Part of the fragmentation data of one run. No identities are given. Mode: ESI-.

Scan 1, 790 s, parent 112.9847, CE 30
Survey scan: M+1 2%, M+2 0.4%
#	mz	rel. int.
1	68.9946	100
2	95.9512	8
3	112.9848	3

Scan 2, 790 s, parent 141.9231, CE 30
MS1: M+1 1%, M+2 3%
#	mz	rel. int.
1	99.9249	100
2	100.9250	7
3	109.9330	11
4	141.9232	9

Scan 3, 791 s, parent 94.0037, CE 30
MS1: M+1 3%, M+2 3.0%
#	mz	rel. int.
1	53.7213	15
2	54.8519	16
3	68.7537	18
4	77.6258	17
5	79.9562	41
6	84.4772	22
7	94.0036	100

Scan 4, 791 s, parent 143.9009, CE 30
#	mz	rel. int.
1	79.9563	100
2	80.9642	2
3	80.9946	7
4	101.9231	2
5	115.9200	2
6	143.9010	3

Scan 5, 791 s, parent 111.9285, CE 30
#	mz	rel. int.
1	63.9613	20
2	68.9946	100
3	79.9563	22
4	95.9514	9
5	111.9286	20

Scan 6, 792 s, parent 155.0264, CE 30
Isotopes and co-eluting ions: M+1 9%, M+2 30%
#	mz	rel. int.
1	57.9745	58
2	75.9230	3
3	85.0033	19
4	89.0028	3
5	96.9592	15
6	108.9900	3
7	127.0253	5
8	155.0266	100

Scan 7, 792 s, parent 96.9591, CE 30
#	mz	rel. int.
1	63.0690	1
2	79.9564	4
3	92.4957	1
4	96.9591	100

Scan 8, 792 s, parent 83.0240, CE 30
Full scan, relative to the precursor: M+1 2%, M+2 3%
#	mz	rel. int.
1	59.0482	2
2	66.9578	2
3	69.0821	3
4	83.0239	100

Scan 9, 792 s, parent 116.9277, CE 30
#	mz	rel. int.
1	66.0086	15
2	90.0087	3
3	99.9248	26
4	100.9250	2
5	116.9277	100

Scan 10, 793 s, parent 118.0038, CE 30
#	mz	rel. int.
1	66.0086	100
2	100.9248	5
3	101.9231	1
4	118.0040	15

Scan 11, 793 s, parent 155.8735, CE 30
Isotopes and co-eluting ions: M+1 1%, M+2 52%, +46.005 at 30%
#	mz	rel. int.
1	57.9745	100
2	77.0053	25
3	79.9558	4
4	80.9640	41
5	85.0033	36
6	89.0237	4
7	93.0007	5
8	96.9590	4
9	108.9897	7
10	113.9258	7
11	155.8741	90

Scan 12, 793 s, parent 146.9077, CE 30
#	mz	rel. int.
1	57.9745	5
2	61.9872	100
3	146.9076	2

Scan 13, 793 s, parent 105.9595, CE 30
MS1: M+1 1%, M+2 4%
#	mz	rel. int.
1	65.0133	6
2	99.9936	3
3	105.9595	100

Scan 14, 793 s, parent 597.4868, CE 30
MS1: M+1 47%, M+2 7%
#	mz	rel. int.
1	52.0675	1
2	61.9872	100
3	165.1047	2
4	165.1164	2
5	240.9326	2
6	423.9789	3
7	467.6739	2
8	564.3262	3
9	578.5058	3

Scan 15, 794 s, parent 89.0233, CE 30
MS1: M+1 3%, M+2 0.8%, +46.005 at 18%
#	mz	rel. int.
1	60.6093	2
2	66.3682	2
3	67.2314	2
4	71.0125	3
5	71.1970	2
6	77.3860	2
7	87.0079	3
8	89.0234	100

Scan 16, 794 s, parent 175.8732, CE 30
#	mz	rel. int.
1	79.9564	5
2	95.9157	100
3	165.1073	2

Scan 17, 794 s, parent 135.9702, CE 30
#	mz	rel. int.
1	65.0133	8
2	65.9972	1
3	66.0085	7
4	80.9639	6
5	87.9992	5
6	93.0198	8
7	99.9247	2
8	105.9596	1
9	109.0509	3
10	109.9411	100
11	135.9703	29

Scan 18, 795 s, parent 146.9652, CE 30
#	mz	rel. int.
1	57.9744	3
2	61.9872	100

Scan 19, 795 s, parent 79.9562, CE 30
#	mz	rel. int.
1	79.9562	100

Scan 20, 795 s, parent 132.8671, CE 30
#	mz	rel. int.
1	68.9946	72
2	90.0084	5
3	104.0335	2
4	112.9845	18
5	115.9199	42
6	117.0279	3
7	132.8672	100

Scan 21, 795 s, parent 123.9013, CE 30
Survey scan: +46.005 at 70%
#	mz	rel. int.
1	65.9973	7
2	79.9562	5
3	83.9955	3
4	94.9797	14
5	96.0193	25
6	96.9591	20
7	97.0227	3
8	123.9012	100

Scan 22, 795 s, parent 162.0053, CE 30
#	mz	rel. int.
1	61.9871	17
2	66.0086	46
3	72.0037	1
4	84.1041	1
5	115.9199	100
6	116.9200	7
7	118.0152	60
8	118.9917	7
9	125.8993	3
10	127.8966	2
11	147.9922	1

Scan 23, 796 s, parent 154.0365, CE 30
#	mz	rel. int.
1	57.8883	4
2	60.9221	4
3	66.0085	10
4	85.0033	54
5	87.9994	100
6	96.9591	10
7	102.0303	4
8	127.0254	100
9	154.0367	9

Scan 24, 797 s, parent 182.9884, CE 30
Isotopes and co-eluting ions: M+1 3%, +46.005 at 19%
#	mz	rel. int.
1	68.9946	62
2	112.9848	100

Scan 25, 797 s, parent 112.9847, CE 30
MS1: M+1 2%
#	mz	rel. int.
1	68.9946	100
2	95.9514	7
3	112.9848	3

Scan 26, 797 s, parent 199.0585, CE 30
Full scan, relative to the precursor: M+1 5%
#	mz	rel. int.
1	61.9871	100
2	62.0421	2
3	64.9514	2
4	69.0678	2
5	118.0037	4
6	135.0530	2
7	161.8614	2
8	165.0975	3
9	192.0112	2

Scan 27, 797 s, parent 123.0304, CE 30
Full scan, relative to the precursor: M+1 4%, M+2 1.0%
#	mz	rel. int.
1	65.9973	7
2	69.9780	3
3	79.9561	10
4	94.9799	8
5	96.0194	100

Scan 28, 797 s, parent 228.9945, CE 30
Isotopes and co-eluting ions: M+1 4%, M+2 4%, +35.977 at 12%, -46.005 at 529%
#	mz	rel. int.
1	61.9027	11
2	61.9871	14
3	68.9945	12
4	71.9300	10
5	112.9845	100
6	134.1120	12
7	159.7976	11
8	165.0999	11

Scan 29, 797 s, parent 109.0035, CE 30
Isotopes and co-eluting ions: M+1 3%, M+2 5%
#	mz	rel. int.
1	78.8893	23
2	81.9925	100
3	109.0032	51

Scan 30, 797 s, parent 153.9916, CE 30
#	mz	rel. int.
1	66.0085	7
2	68.0793	3
3	68.9945	4
4	85.0033	80
5	87.9994	81
6	96.9590	6
7	103.0818	4
8	103.9946	5
9	127.0254	100
10	153.9918	87

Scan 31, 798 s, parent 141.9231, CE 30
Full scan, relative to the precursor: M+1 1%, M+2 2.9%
#	mz	rel. int.
1	99.9249	100
2	100.9248	6
3	109.9331	11
4	141.9233	6

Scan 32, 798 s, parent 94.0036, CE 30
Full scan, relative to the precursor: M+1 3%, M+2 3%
#	mz	rel. int.
1	64.9445	11
2	65.9970	17
3	66.0085	26
4	67.0008	20
5	79.9562	25
6	82.9922	13
7	94.0035	100

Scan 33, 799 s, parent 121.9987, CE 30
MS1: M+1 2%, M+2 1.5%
#	mz	rel. int.
1	50.0255	7
2	61.9872	85
3	65.0134	9
4	69.9194	12
5	79.9563	20
6	94.9799	11
7	96.0195	100
8	103.0186	9

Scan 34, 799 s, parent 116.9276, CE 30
#	mz	rel. int.
1	66.0086	18
2	90.0088	4
3	99.9249	26
4	100.9250	2
5	116.9277	100

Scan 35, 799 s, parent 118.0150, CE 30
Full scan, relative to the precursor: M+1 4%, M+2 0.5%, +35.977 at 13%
#	mz	rel. int.
1	66.0086	100
2	100.9248	8
3	101.9230	2
4	118.0150	73

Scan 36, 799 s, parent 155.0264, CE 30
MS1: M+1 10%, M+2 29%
#	mz	rel. int.
1	57.9745	59
2	66.0086	5
3	75.0079	3
4	80.9640	3
5	85.0032	25
6	86.0006	2
7	96.9590	14
8	119.8634	2
9	127.0259	4
10	155.0266	100

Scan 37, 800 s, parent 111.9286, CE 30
#	mz	rel. int.
1	63.9614	8
2	68.9946	100
3	79.9563	10
4	95.9512	7
5	111.9285	10

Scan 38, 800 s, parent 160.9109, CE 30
#	mz	rel. int.
1	66.0086	34
2	74.8905	2
3	90.0085	12
4	115.9199	100
5	116.9198	11
6	116.9275	9
7	117.9181	13
8	118.0151	46
9	123.9012	12
10	125.8991	27
11	134.0363	3
12	134.0464	10
13	142.9240	3
14	160.9110	33

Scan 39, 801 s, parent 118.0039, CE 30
#	mz	rel. int.
1	66.0086	100
2	100.9248	4
3	118.0040	15

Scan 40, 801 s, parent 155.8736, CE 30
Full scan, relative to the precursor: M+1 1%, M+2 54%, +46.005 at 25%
#	mz	rel. int.
1	55.0733	2
2	57.0772	3
3	57.9745	100
4	77.0056	16
5	79.0046	3
6	80.9641	30
7	85.0033	28
8	93.0001	6
9	96.9594	5
10	102.0090	3
11	108.9900	13
12	113.9254	3
13	155.8737	91

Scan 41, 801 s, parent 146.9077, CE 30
#	mz	rel. int.
1	57.9745	4
2	61.9871	100
3	146.9075	2

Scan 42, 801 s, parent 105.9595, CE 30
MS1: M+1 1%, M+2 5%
#	mz	rel. int.
1	65.0131	7
2	89.0730	3
3	94.0526	3
4	105.9596	100

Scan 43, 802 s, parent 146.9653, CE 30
#	mz	rel. int.
1	57.9744	4
2	61.9872	100

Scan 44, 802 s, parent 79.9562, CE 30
#	mz	rel. int.
1	79.9562	100

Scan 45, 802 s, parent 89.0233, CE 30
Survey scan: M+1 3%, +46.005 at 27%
#	mz	rel. int.
1	57.4628	3
2	89.0233	100

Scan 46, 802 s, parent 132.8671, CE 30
#	mz	rel. int.
1	68.9946	57
2	71.0129	2
3	77.0135	3
4	78.0090	2
5	106.0041	5
6	112.9852	18
7	115.0027	4
8	115.9199	35
9	117.9059	2
10	121.0103	2
11	132.8672	100

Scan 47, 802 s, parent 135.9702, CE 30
#	mz	rel. int.
1	65.0134	7
2	65.9972	3
3	66.0085	5
4	79.9562	1
5	80.9639	4
6	87.9993	5
7	93.0195	7
8	109.0030	1
9	109.0511	1
10	109.9411	100
11	135.9702	22

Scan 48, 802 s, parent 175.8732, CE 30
#	mz	rel. int.
1	79.9561	4
2	95.9158	100
3	165.0548	1
4	165.1069	2

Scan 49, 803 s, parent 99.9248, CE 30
#	mz	rel. int.
1	54.0285	1
2	59.3992	1
3	64.3187	1
4	68.3082	1
5	69.1467	1
6	75.2715	1
7	80.9947	2
8	99.9248	100

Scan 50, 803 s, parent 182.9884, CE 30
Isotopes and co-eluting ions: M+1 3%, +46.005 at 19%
#	mz	rel. int.
1	68.9946	56
2	112.9847	100

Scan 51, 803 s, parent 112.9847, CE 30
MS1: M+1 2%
#	mz	rel. int.
1	68.9946	100
2	95.9513	5
3	112.9847	3

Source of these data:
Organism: Homo sapiens
Acquired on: Thermo Q Exactive Orbitrap
Preparation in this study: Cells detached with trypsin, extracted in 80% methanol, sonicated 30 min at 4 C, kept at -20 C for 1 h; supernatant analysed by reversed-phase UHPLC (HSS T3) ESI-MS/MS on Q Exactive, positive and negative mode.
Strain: T24 bladder cancer cell line
Method: negative mode, reversed phase
Time: 24 h
Material: cultured cells
Sample: treatment: Hypoxia plus glucose restriction
Data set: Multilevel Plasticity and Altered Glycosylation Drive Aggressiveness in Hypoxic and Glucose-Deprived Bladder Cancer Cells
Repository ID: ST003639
